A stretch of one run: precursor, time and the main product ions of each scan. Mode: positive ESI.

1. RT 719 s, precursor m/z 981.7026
981.7010 100
966.1684 4
855.8963 3
855.5067 4
844.9811 3
809.2706 3
768.3578 3
682.9721 4
668.5557 5
666.7991 4
646.8856 4
633.5975 4
616.1625 4
589.7961 4
579.7692 4
552.1500 4
546.7452 4
497.3499 3
469.1511 4
407.2208 4
406.1746 3
389.1703 3
387.8695 5
366.1311 4
284.1537 3
248.0813 4
239.1526 4
226.1202 3
213.2176 4
203.1798 4
185.1180 4
178.1133 7
177.1199 5
171.0798 5
136.0713 3
135.1038 3

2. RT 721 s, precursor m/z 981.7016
981.7036 100
896.7959 4
791.7577 3
772.4517 4
668.0316 3
659.3874 4
534.2909 4
532.2712 4
532.2115 3
519.2772 3
496.8270 3
485.3084 4
444.1807 3
412.2301 3
389.3193 5
388.1632 3
366.1425 3
362.0992 4
324.1661 4
279.1111 3
239.1526 3
229.1181 4
216.1417 4
176.1477 4
169.1975 3
166.0988 4
159.0896 3
157.1014 4
155.0799 5
145.1041 4
143.0807 3
129.1002 6
129.0663 3
120.0824 3
107.0311 4
87.1108 3

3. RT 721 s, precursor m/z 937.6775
937.6757 100
904.4136 4
896.2186 3
698.3774 3
684.1987 3
679.1801 3
668.3655 4
643.2859 3
631.6877 3
626.2440 3
563.4263 3
540.2437 3
524.3124 3
513.2565 3
484.6737 3
465.7259 3
436.7176 3
420.3658 3
384.1828 5
379.7812 3
376.2492 3
367.1930 4
314.1135 3
308.1565 3
306.1499 3
259.2499 3
256.0052 3
242.0633 3
241.2413 3
213.2176 3
209.0901 3
199.1399 3
195.1072 3
162.1163 3
136.0773 4
130.0605 4

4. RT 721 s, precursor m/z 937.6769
937.6771 100
859.5583 2
775.8477 2
762.2817 2
712.3356 2
698.6559 2
660.8737 2
653.6171 3
649.3553 3
643.3063 2
641.2358 2
623.6452 2
597.3851 2
567.0890 2
566.2845 2
491.3835 2
420.3007 3
364.1788 2
359.2604 2
347.3200 2
273.1390 2
270.9293 2
267.1440 2
258.2523 4
257.1546 2
249.0623 2
210.1175 2
202.1216 3
197.1338 3
178.1160 3
175.0283 2
171.1969 3
170.1141 2
133.0817 3
129.0992 2
117.0889 2

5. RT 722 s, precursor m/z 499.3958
499.3965 100
497.2806 4
491.7449 4
438.1936 4
400.2550 4
377.2057 5
376.1564 5
366.3480 4
364.7860 4
345.1304 4
341.3022 4
334.2044 5
334.1837 4
333.1887 8
295.0259 4
294.9781 4
289.1662 4
268.9470 4
267.9728 3
260.8687 5
244.9138 4
231.8986 4
219.8986 4
214.9511 4
213.2235 3
200.1145 4
181.9459 4
177.1094 4
158.9606 4
157.9947 3
156.8873 4
148.0231 5
147.1273 4
133.0852 7
115.9653 5
110.9804 4

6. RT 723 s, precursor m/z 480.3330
480.3326 100
452.2227 13
448.8011 12
447.2838 11
435.9082 10
429.2809 12
408.1040 12
400.4543 13
395.1142 11
390.7170 11
385.2599 12
373.9123 10
341.3227 10
333.1969 11
313.2054 12
310.9650 12
301.9907 11
291.0753 11
289.1642 35
282.1144 10
261.0422 12
241.0624 14
217.1424 12
181.9352 13
179.0112 15
175.0047 10
173.0930 10
170.9889 11
161.1207 14
158.9957 13
147.0791 15
143.8713 10
139.9853 11
139.8889 13
133.0898 14
125.0936 10

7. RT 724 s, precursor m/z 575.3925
575.3954 100
535.3300 8
530.3333 8
500.2624 8
496.7164 9
457.0587 8
450.8036 10
437.4908 8
388.9823 11
378.2296 10
377.2177 13
373.1055 8
367.7076 8
360.8560 9
348.9668 10
341.1244 9
333.1931 8
323.9909 8
301.1415 8
299.1923 9
294.2037 8
289.1606 8
284.9393 9
274.9588 9
255.1631 8
245.1348 9
242.1685 8
235.0635 10
211.8933 9
207.9163 9
174.9521 8
170.9915 8
169.1097 11
166.0912 10
162.9019 10
111.1155 11

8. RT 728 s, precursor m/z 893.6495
893.6495 100
891.5402 2
887.7711 2
881.6754 2
878.9035 2
649.1782 2
630.9238 2
629.5515 2
626.5974 2
569.0031 2
552.0522 2
550.2882 2
543.1631 3
519.2586 3
511.1648 2
507.7595 2
501.0096 2
445.1534 2
374.0929 2
337.1563 2
309.1869 2
305.2534 2
286.0207 2
259.2468 2
226.1531 2
224.1726 2
223.1292 2
198.0867 2
159.0884 2
155.1221 2
149.1052 2
136.0760 2
120.0774 3
113.1308 2
110.0755 2
101.0726 2

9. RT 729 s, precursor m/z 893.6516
893.6515 100
890.7005 2
858.9113 1
808.3944 1
741.3746 1
657.3983 1
639.2540 1
551.8325 1
479.9634 1
456.1241 1
448.1779 1
389.3233 1
377.2983 1
363.1628 1
356.1100 1
333.1642 1
327.4023 1
326.1805 1
320.1168 1
302.2764 1
296.9546 1
291.1091 1
285.0298 1
257.2459 1
254.0656 1
233.1686 1
213.2234 1
197.2231 1
188.0150 1
159.0909 1
146.0611 1
133.0829 2
130.1072 1
130.0686 1
118.0933 2
117.0888 1

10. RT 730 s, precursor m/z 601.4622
601.4631 100
598.9310 3
597.9050 3
567.1694 2
563.1857 2
558.0122 2
550.1620 2
498.2737 2
487.3994 2
466.6615 2
465.3952 2
439.2719 2
430.3687 2
428.8319 2
422.7043 2
362.0840 2
345.2411 3
336.8494 2
330.9040 2
315.1854 2
314.7515 2
285.1439 2
284.1244 2
263.0499 2
229.1522 2
218.8828 2
184.8909 4
173.1321 2
168.9907 3
163.1150 2
155.0849 2
148.9702 2
142.9381 3
116.0332 2
103.0727 3
102.0702 2

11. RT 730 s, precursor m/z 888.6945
888.6885 57
847.2859 14
759.4633 15
729.0376 17
710.3314 16
644.2897 14
519.2515 15
513.7339 14
462.3133 15
461.2625 15
450.0862 15
447.3625 36
441.2572 14
375.2316 14
372.1653 24
345.2946 22
301.3196 14
301.2721 100
285.2781 15
263.1886 13
257.2450 70
247.1118 18
225.2064 14
222.1415 15
221.1342 29
213.2203 63
197.2250 40
178.1054 15
177.1096 81
169.1939 74
133.0858 51
133.0370 16
131.0316 15
127.1500 15
117.0914 38
88.9796 13

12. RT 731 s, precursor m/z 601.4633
601.4625 100
599.5928 2
598.6683 2
598.4543 2
558.0181 2
530.9788 2
522.4707 2
500.6625 2
489.5038 2
468.8111 2
442.3477 2
428.9802 2
395.0627 2
376.1448 2
372.9480 2
348.9184 3
348.3394 2
345.2042 3
341.8810 2
341.1867 2
333.1787 3
333.0807 2
325.2335 2
321.2238 2
317.2072 2
309.1938 2
302.1875 3
290.0723 2
286.9526 2
262.8824 2
261.0453 2
236.0183 2
221.1147 2
184.0729 2
179.0430 3
158.9633 2

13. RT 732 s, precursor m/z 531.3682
531.3648 100
528.8506 5
508.2566 5
504.3296 5
488.6510 6
488.1853 5
487.3293 5
477.4236 6
474.3405 6
443.2958 5
433.2602 5
425.3772 6
419.8973 6
408.7305 5
389.2184 7
365.1771 5
363.1711 6
337.2803 8
333.1929 21
331.1662 5
329.1861 5
326.2057 5
317.1541 5
305.8092 5
299.3503 6
289.1644 7
288.6859 5
217.0750 6
199.1315 6
184.8883 7
166.0885 7
146.0971 6
136.9655 6
133.0898 5
129.0889 5
124.0840 6

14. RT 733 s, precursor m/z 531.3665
531.3676 100
525.1777 6
505.3257 8
489.1346 6
475.2936 4
463.2527 5
445.2624 5
432.2306 4
421.7037 4
419.2276 5
413.2884 5
398.0633 5
385.2418 5
375.2395 5
363.1705 7
351.1871 5
334.9845 5
334.1991 4
333.1859 10
320.0138 5
313.2124 6
307.1139 5
289.1617 9
273.1686 4
271.9478 5
264.8585 7
256.1611 8
251.0442 6
233.1748 4
195.0462 4
190.9785 5
144.0764 5
135.1108 5
133.0768 4
127.1495 5
117.0889 5

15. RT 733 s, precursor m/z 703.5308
703.5297 100
597.0938 3
519.2663 4
464.2901 3
395.2406 3
391.1179 3
382.2901 3
375.2294 4
375.1740 3
368.7565 3
354.1697 3
351.2653 3
341.1933 6
338.1901 10
320.1738 4
301.1035 3
291.2381 3
268.1164 3
264.0601 2
261.0036 3
240.0798 2
233.1808 3
222.1119 3
222.0793 2
196.1107 3
191.1406 3
185.9991 4
184.0728 9
184.0460 3
184.0201 5
179.9832 3
168.0070 3
141.9678 2
139.9947 3
135.1224 3
111.1186 3

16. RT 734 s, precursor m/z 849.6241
849.6261 100
845.6883 3
743.5359 3
665.9937 3
661.6103 3
633.3477 2
615.3238 2
584.5414 2
536.5218 3
534.3094 2
531.0797 2
519.2582 9
511.1827 2
499.2226 3
479.3280 3
468.3163 2
444.3149 2
441.1154 2
423.1054 2
409.2130 2
405.2379 2
397.3775 3
395.2564 3
377.7155 2
376.2413 2
360.2143 2
337.1819 3
336.1898 3
326.2453 2
301.1829 3
276.1698 3
242.1530 2
229.1173 2
214.2290 3
179.1069 3
167.0301 3

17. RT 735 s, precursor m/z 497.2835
497.2822 100
442.2210 16
441.2209 22
421.2438 16
409.6968 14
376.7204 13
362.3119 12
355.1337 15
354.8931 16
353.0005 13
349.9930 13
345.2012 14
342.3082 15
333.1887 19
329.1497 13
324.9510 14
319.9787 13
299.0722 16
297.1777 13
296.9824 14
289.1666 20
287.9572 20
265.1628 16
257.9601 14
255.1419 12
254.9242 19
226.0884 18
213.1563 14
205.0340 16
191.1457 16
171.1055 13
169.0498 13
133.0823 15
126.9875 14
115.9705 26
104.1038 14

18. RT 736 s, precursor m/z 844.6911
844.6876 100
661.6296 68
520.4470 35
519.2659 60
434.2533 35
405.3570 52
404.3611 48
403.3512 42
355.1714 30
345.3089 33
331.1482 37
329.3080 36
302.2857 52
301.2801 45
285.2849 54
280.1922 33
265.1747 52
257.2527 91
251.1899 36
248.9092 30
247.1780 35
237.1744 46
235.1217 33
221.1486 47
213.2283 36
197.2341 53
184.0754 40
177.1154 100
158.8973 32
155.0849 45
133.1026 33
131.1106 32
129.1048 51
127.1523 50
117.0928 53
113.1349 40

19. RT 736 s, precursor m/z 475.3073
450.7863 6
431.1521 7
419.2926 8
419.2533 11
394.2246 7
381.1876 11
365.1909 6
364.1847 33
363.1814 70
341.3099 6
340.8510 9
335.2884 6
333.1588 6
323.2238 6
320.8409 7
308.1181 25
307.1167 92
306.1306 7
305.1367 7
304.8867 7
270.0671 6
257.1043 8
253.0661 6
252.0522 10
251.1093 8
251.0520 100
241.1338 6
223.1501 8
188.0284 6
173.1343 5
169.1091 8
167.9556 6
147.1192 8
127.9567 7
127.1507 7
50.9342 7

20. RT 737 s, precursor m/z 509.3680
509.3682 100
507.3312 10
506.8689 5
505.3511 8
490.3049 5
471.3409 6
448.2744 5
447.2944 5
436.3144 5
402.4343 5
399.2800 5
395.3621 5
389.2635 7
388.6519 6
385.2792 5
375.0649 6
345.2016 8
340.9832 6
336.1880 5
333.2024 9
329.9989 6
289.2007 5
289.1722 23
268.7621 5
255.9359 6
249.1037 6
231.1005 5
207.0172 5
189.1150 5
185.0150 5
177.1222 5
154.9877 5
134.1067 7
133.0935 8
121.1030 5

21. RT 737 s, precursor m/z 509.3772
509.3763 100
506.3606 6
505.3661 14
482.4043 9
431.9559 6
430.3008 7
429.2994 12
407.2305 7
386.2712 6
385.2722 12
377.2357 8
363.2051 9
351.2171 8
345.7216 6
341.3116 8
333.2367 7
331.1788 6
327.2978 6
326.7694 7
289.1744 19
281.2858 7
273.1747 7
268.9456 6
258.9665 6
245.0582 6
210.9544 8
199.1458 8
193.0388 13
179.0827 7
177.1194 8
162.0524 7
151.0119 9
149.1465 9
146.1010 10
134.0973 10
133.0894 12

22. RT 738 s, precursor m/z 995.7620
995.7643 100
992.9184 3
976.9108 3
883.5334 2
812.6230 3
755.8139 3
694.4576 2
691.2868 2
663.1118 2
656.3162 3
638.8748 3
615.0298 3
603.5729 4
578.1825 3
523.6436 2
520.2985 2
482.2908 3
478.9222 3
477.2749 3
474.1663 3
466.2611 3
455.2358 2
413.2258 2
381.2518 4
377.3572 3
374.1590 3
366.8929 2
363.2809 3
363.1900 2
343.9388 3
341.3667 3
184.0801 3
177.1144 3
176.1475 3
173.1239 3
115.0786 3

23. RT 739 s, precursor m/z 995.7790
995.7796 100
969.3077 3
719.2028 4
699.0616 4
673.7572 3
651.6718 3
640.2438 3
622.1556 3
519.2899 7
507.2756 3
495.2506 3
471.2922 3
405.9437 3
389.9555 3
371.2033 4
349.1219 3
334.1579 3
326.8329 3
325.2321 3
287.0983 3
267.1800 3
257.2699 3
256.1482 4
224.1715 3
221.1519 3
197.9562 3
184.0789 3
178.1058 5
177.1203 3
176.1481 3
169.2080 4
136.1122 4
134.0997 3
133.0937 4
110.0739 3
101.0768 3

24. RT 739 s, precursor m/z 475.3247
473.4351 6
457.3078 9
435.2960 7
429.2455 6
422.7018 8
395.7393 6
365.2013 6
364.1977 17
363.1942 91
354.7716 6
345.1738 6
344.0778 6
343.1161 8
336.3489 7
325.1389 7
311.3066 6
308.1329 22
307.1734 7
307.1266 78
300.9254 8
289.1836 7
289.1058 7
284.8259 6
279.1447 6
277.1985 7
253.0621 6
252.0637 13
251.0610 100
239.0014 6
233.9030 8
177.1195 8
174.9996 6
172.1268 7
147.1323 7
130.0585 10
117.1025 7

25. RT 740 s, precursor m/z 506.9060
505.3583 48
505.3283 42
459.2738 47
448.3192 34
427.3243 37
413.3138 50
390.2831 40
371.2608 80
370.9008 38
351.2795 34
347.2302 44
341.9793 36
331.2344 42
316.8551 37
315.9005 48
308.8494 36
297.7957 50
291.9961 42
289.1794 100
268.9309 46
254.9375 43
253.9768 38
240.9754 33
211.0651 48
201.0277 39
182.9129 40
178.8919 33
174.0595 34
159.1308 52
151.1564 34
144.0876 98
142.0997 52
119.9592 42

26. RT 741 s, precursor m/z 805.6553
805.6550 100
789.8342 2
722.4000 2
694.2980 2
612.9921 2
603.5693 2
597.6555 2
582.2247 2
497.3094 3
486.8325 3
474.1832 3
468.3877 2
464.8537 2
463.8343 2
429.1955 2
407.2895 2
390.2924 3
377.0931 2
351.2749 3
337.2017 2
285.0128 2
279.1137 2
264.0978 2
242.2751 2
222.1333 2
219.0099 2
196.9829 2
185.0965 5
184.0828 6
180.9865 2
145.1286 3
141.0956 2
131.0954 3
129.1087 2
114.1516 3
95.0953 2

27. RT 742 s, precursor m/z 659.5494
659.5502 100
599.4059 5
555.6882 4
536.3013 4
497.3094 5
468.9084 4
425.9893 5
424.1123 4
422.8687 4
419.2781 4
393.9611 4
387.2158 5
384.7125 5
380.2728 4
378.2211 4
357.2311 4
335.1788 6
331.2455 4
321.2570 4
315.2145 4
313.2307 4
312.8789 4
301.2234 4
292.0290 4
285.2981 4
284.8383 5
282.1874 5
282.1540 5
264.2917 4
262.2661 4
245.9149 5
228.2516 5
220.0495 5
184.9012 5
181.0079 4
177.0847 4

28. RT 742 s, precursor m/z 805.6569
805.6557 100
803.8918 1
802.8052 2
762.4896 1
756.4637 1
742.4346 1
695.0744 1
689.6503 1
640.1746 1
636.3578 1
627.4333 1
605.5693 1
548.9850 1
519.2906 1
477.3360 1
384.7793 1
373.3663 1
330.1951 1
308.0459 1
302.3015 1
288.0989 1
280.1779 2
266.1827 1
257.1252 1
248.2682 1
190.9206 1
188.9755 1
184.8960 1
184.0845 4
177.1326 1
164.0113 1
148.9663 1
133.0970 1
129.0969 2
126.0067 1
113.1410 1

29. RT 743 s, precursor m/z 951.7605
951.7584 100
949.4791 3
890.8397 3
843.5570 2
837.0571 2
819.8185 3
807.1188 2
791.6073 3
782.6087 3
765.4511 3
761.6885 2
695.2211 2
653.4095 2
642.1174 2
614.3718 3
612.0857 3
555.8858 2
524.3089 3
478.3833 3
477.2839 3
409.3668 3
405.2106 3
396.0042 3
359.2291 3
331.6693 3
280.1978 3
258.2611 2
213.2329 3
204.0993 3
187.1572 2
187.0838 2
186.1795 2
161.1145 3
145.1264 3
136.0855 3
136.0697 2

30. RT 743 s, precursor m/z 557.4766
557.4754 100
555.4172 4
554.9196 4
553.9846 4
513.3652 4
510.6933 4
498.3058 5
497.3180 6
490.8459 4
478.3675 5
460.8088 4
442.2520 4
429.3073 4
390.3244 4
389.2457 6
385.2708 5
371.2656 4
357.1528 4
333.2086 11
326.0316 4
308.9712 5
301.1579 4
291.1130 4
289.1863 5
285.0904 4
273.1880 5
266.2087 4
245.1708 5
243.1240 5
216.1425 5
210.0490 5
184.9022 7
177.1246 5
175.0119 5
155.0217 4
132.0076 5

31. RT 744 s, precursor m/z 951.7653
951.7666 100
948.8205 3
948.5908 2
947.7878 2
946.8039 2
853.5102 2
806.0681 2
781.4435 2
712.3057 2
632.2564 2
618.1407 2
610.9752 2
560.6847 2
550.8110 2
504.4624 2
500.2565 2
487.3893 2
468.6967 2
433.3557 2
390.3622 2
359.2015 2
352.2879 2
329.3332 2
326.8308 2
280.2095 2
243.0542 2
216.1146 2
203.0964 3
191.1471 2
176.1192 2
175.1444 2
174.1331 2
170.2128 2
169.2080 2
147.0784 2
125.1432 2

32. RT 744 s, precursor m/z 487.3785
487.3792 100
433.3020 17
431.3717 15
427.3289 19
424.7625 15
420.2639 19
402.7463 18
395.7574 19
387.8448 19
365.8134 18
362.8690 20
350.7673 16
345.2125 14
335.1886 18
335.1413 17
333.2299 14
327.1112 15
325.2336 18
305.1137 14
303.1827 18
301.2850 16
278.9232 21
278.0773 19
256.9132 14
230.0122 15
217.0947 14
199.0179 15
195.0835 14
177.0807 17
169.2054 14
169.0297 15
153.0760 19
142.9920 16
133.0932 15
121.0740 15
51.9276 19

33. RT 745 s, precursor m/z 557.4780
557.4795 100
554.4326 5
553.9319 4
520.3007 7
511.3480 4
505.3738 6
498.3161 5
497.4727 4
497.3257 8
476.3926 5
389.2448 4
380.8690 5
379.9191 4
362.3656 4
358.9228 5
338.6696 4
333.2194 11
331.1864 4
321.2345 5
319.0755 4
318.2203 5
292.9423 5
289.1818 8
283.1287 4
279.2288 4
265.2738 4
235.0420 4
225.0539 5
223.1910 4
205.2124 4
166.1040 5
125.0143 4
117.1001 4
109.1080 4
107.0929 4
97.0738 4

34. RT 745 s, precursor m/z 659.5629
659.5648 100
657.5717 3
657.3652 3
656.5408 3
656.0234 2
655.9899 3
643.8831 2
616.2270 3
602.1948 3
530.3347 3
528.3223 3
520.5762 2
477.1883 3
468.8055 3
443.2698 3
436.7026 4
426.7569 2
421.1291 2
409.7643 3
364.8375 2
359.2811 2
357.2268 3
352.7960 3
344.2016 3
329.3443 3
316.2484 2
314.8819 2
255.0779 2
235.9142 2
227.1159 3
213.0248 3
207.0156 3
204.1058 3
184.0839 3
168.0742 2
115.9727 3

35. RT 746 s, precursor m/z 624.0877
622.0836 100
558.0640 4
540.0529 14
478.0305 6
476.0341 3
456.0264 3
394.0050 4

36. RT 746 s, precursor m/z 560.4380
560.4364 100
558.4889 35
557.4857 42
549.4282 6
522.7173 6
500.1869 6
477.3185 6
463.3082 5
454.3622 6
443.3326 8
417.1165 6
414.9514 6
407.8231 6
399.3112 6
385.2855 6
364.1164 6
357.3282 5
355.0813 5
351.8706 6
333.2164 12
273.1929 5
266.9567 6
247.9188 6
233.1834 5
221.1580 6
219.1053 6
212.2335 5
201.0304 6
178.1266 6
166.1088 5
155.1086 7
150.0968 8
133.1027 8

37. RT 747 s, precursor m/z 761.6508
761.6496 25
185.0929 10
184.0899 100

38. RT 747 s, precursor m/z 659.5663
659.5662 100
657.5113 2
656.5184 2
656.0441 3
619.2303 2
575.2664 2
575.0662 3
528.0646 3
520.3164 3
507.2295 3
506.1064 3
497.3215 2
490.8747 2
470.1776 3
462.3911 3
452.0201 3
427.2027 2
422.1395 3
410.0602 3
389.3718 3
367.2772 3
358.7669 3
320.0545 3
298.9110 3
298.2240 3
291.2603 3
249.0762 4
248.0766 3
247.2288 3
227.0452 3
218.1100 2
191.0541 3
189.1274 3
169.0196 2
166.0658 3
136.0749 3

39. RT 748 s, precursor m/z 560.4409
560.4409 100
558.4890 21
558.4230 4
557.4917 26
525.3911 5
518.4233 6
512.7331 4
501.9337 4
461.7886 4
448.7043 4
447.3326 5
433.0279 5
426.8946 5
423.1570 8
401.1088 5
400.3090 4
399.3232 5
390.2666 4
386.8498 5
385.2899 4
333.2195 13
332.9706 5
331.2390 4
331.1992 5
331.0329 4
289.1920 4
288.9631 4
284.8318 4
274.9747 5
258.0627 4
245.0520 4
237.9839 4
233.1967 5
217.7520 5
177.1234 4
144.0875 4

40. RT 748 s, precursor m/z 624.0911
622.0871 100
558.0679 4
540.0562 13
478.0332 5

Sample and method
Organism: Homo sapiens
Instrument: maXis
Method: aqueous extract, maXis
Material: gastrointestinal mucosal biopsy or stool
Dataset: Human dataset
